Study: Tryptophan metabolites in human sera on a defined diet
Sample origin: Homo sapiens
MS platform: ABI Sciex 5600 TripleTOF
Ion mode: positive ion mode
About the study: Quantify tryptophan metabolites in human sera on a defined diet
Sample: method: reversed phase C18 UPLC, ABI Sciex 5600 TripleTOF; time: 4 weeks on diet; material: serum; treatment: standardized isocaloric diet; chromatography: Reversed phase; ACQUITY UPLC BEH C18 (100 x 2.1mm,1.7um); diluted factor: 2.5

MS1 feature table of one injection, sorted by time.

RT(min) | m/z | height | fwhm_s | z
11.92 | 185.137 | 1.2e3 | 9 | -
11.96 | 264.224 | 1.5e3 | 9 | -
12.00 | 211.156 | 3.9e3 | 9 | -
12.00 | 336.293 | 3.5e3 | 11 | 1
12.00 | 251.155 | 3.2e3 | 7 | -
12.00 | 455.284 | 3.1e3 | 18 | 1
12.00 | 299.176 | 1.8e3 | 9 | 1
12.00 | 255.189 | 1.4e3 | 11 | -
12.00 | 277.175 | 1.1e3 | 9 | -
12.04 | 415.286 | 2.6e3 | 14 | -
12.04 | 296.294 | 2.0e3 | 14 | -
12.11 | 311.222 | 2.2e3 | 9 | -
12.15 | 257.206 | 3.4e3 | 9 | 1
12.15 | 294.279 | 2.8e3 | 16 | -
12.15 | 309.170 | 2.0e3 | 14 | -
12.15 | 221.179 | 1.6e3 | 9 | -
12.15 | 373.322 | 1.2e3 | 14 | -
12.15 | 279.191 | 1.1e3 | 14 | -
12.15 | 441.305 | 1.1e3 | 18 | -
12.23 | 443.321 | 2.3e4 | 9 | -
12.23 | 245.107 | 4.4e3 | 7 | 1
12.23 | 370.342 | 2.6e3 | 18 | -
12.23 | 352.290 | 2.3e3 | 48 | 1
12.23 | 149.038 | 1.9e3 | 9 | -
12.23 | 281.207 | 1.6e3 | 12 | -
12.42 | 255.241 | 1.4e3 | 11 | -
12.46 | 229.169 | 4.1e4 | 7 | 1
12.46 | 369.270 | 2.3e4 | 9 | 1
12.46 | 329.272 | 1.1e4 | 11 | 1
12.46 | 251.154 | 5.1e3 | 7 | 1
12.46 | 425.268 | 4.6e3 | 14 | -
12.46 | 373.320 | 2.5e3 | 9 | -
12.46 | 253.170 | 2.4e3 | 14 | -
12.46 | 237.175 | 1.8e3 | 11 | -
12.46 | 356.306 | 1.6e3 | 7 | -
12.46 | 332.260 | 1.3e3 | 18 | -
12.46 | 171.118 | 1.2e3 | 9 | -
12.46 | 213.172 | 1.1e3 | 9 | -
12.50 | 264.225 | 1.6e3 | 9 | -
12.50 | 122.108 | 1.4e3 | 62 | 1
12.54 | 429.304 | 1.3e4 | 9 | 1
12.54 | 469.302 | 8.9e3 | 9 | 1
12.54 | 372.358 | 7.6e3 | 12 | -
12.54 | 457.339 | 1.4e3 | 12 | -
12.54 | 273.254 | 1.3e3 | 9 | -
12.54 | 411.288 | 1.1e3 | 9 | -
12.57 | 325.239 | 2.9e4 | 7 | -
12.57 | 285.240 | 2.6e4 | 7 | -
12.57 | 326.243 | 1.1e4 | 14 | -
12.57 | 450.379 | 5.5e3 | 9 | -
12.57 | 281.206 | 2.5e3 | 9 | -
12.57 | 241.208 | 2.3e3 | 11 | -
12.57 | 347.225 | 2.0e3 | 12 | -
12.57 | 298.310 | 1.4e3 | 9 | -
12.57 | 483.357 | 1.4e3 | 11 | -
12.61 | 334.277 | 9.6e3 | 9 | 1
12.61 | 294.278 | 4.9e3 | 9 | -
12.61 | 312.291 | 2.4e3 | 12 | -
12.61 | 381.273 | 1.5e3 | 9 | -
12.61 | 358.327 | 1.2e3 | 18 | -
12.69 | 339.220 | 2.0e4 | 9 | -
12.69 | 351.031 | 2.1e3 | 7 | -
12.69 | 329.045 | 2.0e3 | 7 | -
12.69 | 327.048 | 1.9e3 | 7 | -
12.69 | 249.214 | 1.7e3 | 14 | -
12.69 | 447.318 | 1.4e3 | 18 | -
12.73 | 328.289 | 1.1e3 | 11 | -
12.73 | 487.354 | 1.1e3 | 14 | -
12.77 | 378.289 | 1.8e4 | 16 | 1
12.77 | 311.221 | 1.8e4 | 9 | -
12.77 | 439.286 | 1.6e4 | 9 | -
12.77 | 443.320 | 1.3e4 | 9 | 1
12.77 | 483.319 | 1.2e4 | 9 | -
12.77 | 209.141 | 1.2e4 | 7 | -
12.77 | 243.187 | 9.1e3 | 14 | -
12.77 | 229.170 | 8.2e3 | 9 | -
12.77 | 265.173 | 4.1e3 | 9 | -
12.77 | 271.222 | 2.5e3 | 16 | -
12.77 | 411.288 | 2.4e3 | 9 | 1
12.77 | 461.333 | 2.4e3 | 11 | -
12.77 | 371.290 | 2.0e3 | 9 | -
12.77 | 418.306 | 1.5e3 | 21 | -
12.77 | 157.101 | 1.3e3 | 9 | -
12.77 | 290.243 | 1.3e3 | 32 | -
12.77 | 478.362 | 1.1e3 | 7 | -
12.77 | 56.053 | 1.1e3 | 25 | -
12.84 | 383.288 | 9.2e4 | 7 | -
12.84 | 54.012 | 2.0e4 | 32 | -
12.84 | 257.205 | 4.9e3 | 9 | -
12.88 | 463.292 | 2.2e4 | 7 | -
12.88 | 424.397 | 1.1e4 | 7 | -
12.88 | 339.257 | 2.8e3 | 11 | -
12.88 | 465.302 | 2.5e3 | 7 | -
12.88 | 321.281 | 1.1e3 | 14 | -
12.92 | 271.274 | 1.7e4 | 9 | -
12.92 | 356.396 | 4.0e3 | 7 | -
12.92 | 417.335 | 2.6e3 | 9 | -
12.92 | 461.367 | 2.2e3 | 12 | 1
12.92 | 466.350 | 1.9e3 | 12 | -
12.92 | 423.335 | 1.1e3 | 14 | -
13.00 | 357.324 | 4.4e3 | 9 | -
13.00 | 296.295 | 3.2e3 | 21 | 1
13.00 | 292.262 | 2.2e3 | 16 | 1
13.00 | 350.273 | 2.2e3 | 11 | -
13.00 | 239.189 | 1.6e3 | 9 | -
13.03 | 339.256 | 1.5e4 | 9 | -
13.03 | 299.258 | 1.0e4 | 9 | 1
13.03 | 267.188 | 6.9e3 | 9 | -
13.03 | 338.309 | 6.3e3 | 18 | -
13.03 | 195.159 | 5.0e3 | 9 | -
13.03 | 298.310 | 4.7e3 | 18 | -
13.03 | 316.323 | 3.6e3 | 18 | 1
13.03 | 256.257 | 3.0e3 | 9 | -
13.03 | 278.242 | 2.4e3 | 9 | -
13.03 | 227.190 | 2.2e3 | 9 | -
13.03 | 171.119 | 2.2e3 | 9 | -
13.03 | 295.225 | 1.5e3 | 16 | -
13.07 | 415.264 | 3.8e4 | 9 | -
13.07 | 437.249 | 3.6e4 | 9 | -
13.07 | 457.338 | 3.2e4 | 9 | 1
13.07 | 497.336 | 2.8e4 | 9 | 1
13.07 | 475.351 | 4.7e3 | 9 | 1
13.07 | 492.380 | 3.0e3 | 11 | -
13.07 | 372.393 | 2.8e3 | 9 | -
13.11 | 336.292 | 6.4e3 | 16 | 1
13.11 | 195.122 | 2.9e3 | 11 | -
13.11 | 314.307 | 2.6e3 | 14 | 1
13.15 | 426.412 | 3.5e4 | 9 | -
13.15 | 425.306 | 3.5e3 | 11 | 1
13.15 | 385.307 | 2.4e3 | 9 | 1
13.15 | 167.087 | 1.8e3 | 14 | -
13.15 | 254.277 | 1.1e3 | 28 | 1
13.19 | 468.369 | 8.5e3 | 9 | -
13.19 | 353.237 | 1.9e3 | 12 | -
13.19 | 421.272 | 1.5e3 | 9 | -
13.23 | 437.251 | 5.4e3 | 9 | 1
13.23 | 243.187 | 4.7e3 | 12 | -
13.23 | 325.239 | 3.0e3 | 9 | 1
13.23 | 403.295 | 1.1e3 | 9 | -
13.23 | 249.214 | 1.1e3 | 18 | -
13.26 | 380.303 | 3.9e4 | 9 | 1
13.26 | 397.306 | 1.8e4 | 9 | 1
13.26 | 264.300 | 5.3e3 | 9 | -
13.26 | 339.256 | 2.7e3 | 11 | -
13.26 | 358.312 | 1.7e3 | 7 | -
13.26 | 439.287 | 1.5e3 | 7 | -
13.30 | 467.320 | 5.2e4 | 7 | -
13.30 | 471.355 | 1.9e4 | 14 | 1
13.30 | 489.368 | 1.1e4 | 7 | 1
13.30 | 423.252 | 2.6e3 | 11 | 1
13.34 | 468.367 | 1.6e5 | 9 | 1
13.34 | 257.205 | 6.9e4 | 7 | 1
13.34 | 278.281 | 1.9e4 | 16 | 1
13.34 | 318.279 | 1.7e4 | 18 | 1
13.34 | 279.190 | 1.5e4 | 7 | 1
13.34 | 171.120 | 4.2e3 | 9 | -
13.34 | 261.252 | 2.7e3 | 16 | 1
13.34 | 239.192 | 2.7e3 | 7 | -
13.34 | 401.268 | 1.8e3 | 11 | -
13.38 | 475.385 | 2.7e3 | 11 | -
13.42 | 439.322 | 6.9e3 | 11 | -
13.42 | 337.240 | 6.5e3 | 7 | -
13.42 | 476.347 | 5.1e3 | 11 | -
13.42 | 353.274 | 3.9e3 | 9 | -
13.42 | 296.330 | 2.5e3 | 16 | 1
13.42 | 275.194 | 2.1e3 | 7 | -
13.42 | 483.357 | 1.3e3 | 11 | 1
13.42 | 480.368 | 1.1e3 | 14 | 1
13.46 | 428.427 | 6.4e3 | 14 | -
13.46 | 431.353 | 3.3e3 | 9 | -
13.46 | 432.325 | 3.0e3 | 16 | 2
13.46 | 454.342 | 2.5e3 | 11 | 2
13.46 | 410.310 | 2.5e3 | 9 | 2
13.49 | 316.263 | 1.2e4 | 11 | 1
13.49 | 294.278 | 1.1e4 | 11 | 1
13.49 | 413.190 | 7.4e3 | 9 | 1
13.49 | 334.276 | 6.0e3 | 16 | -
13.49 | 331.304 | 2.3e3 | 11 | -
13.49 | 388.293 | 1.6e3 | 14 | 2
13.49 | 367.256 | 1.4e3 | 18 | 1
13.49 | 312.292 | 1.1e3 | 9 | -
13.53 | 271.238 | 7.0e3 | 9 | 1
13.53 | 351.207 | 4.2e3 | 12 | 1
13.53 | 369.220 | 2.7e3 | 12 | -
13.53 | 339.308 | 1.6e3 | 14 | -
13.53 | 375.335 | 1.5e3 | 16 | -
13.53 | 430.944 | 1.4e3 | 7 | -
13.53 | 373.320 | 1.3e3 | 18 | -
13.53 | 251.193 | 1.2e3 | 12 | -
13.57 | 494.387 | 9.4e4 | 9 | 1
13.57 | 485.373 | 8.3e4 | 7 | 1
13.57 | 280.297 | 5.8e4 | 9 | 1
13.57 | 320.295 | 3.1e4 | 23 | 1
13.57 | 263.268 | 1.0e4 | 18 | 1
13.57 | 315.255 | 4.9e3 | 9 | -
13.57 | 437.270 | 4.4e3 | 11 | -
13.57 | 245.255 | 4.0e3 | 18 | -
13.57 | 293.246 | 2.8e3 | 9 | -
13.57 | 229.169 | 2.4e3 | 9 | -
13.57 | 275.233 | 2.1e3 | 16 | -
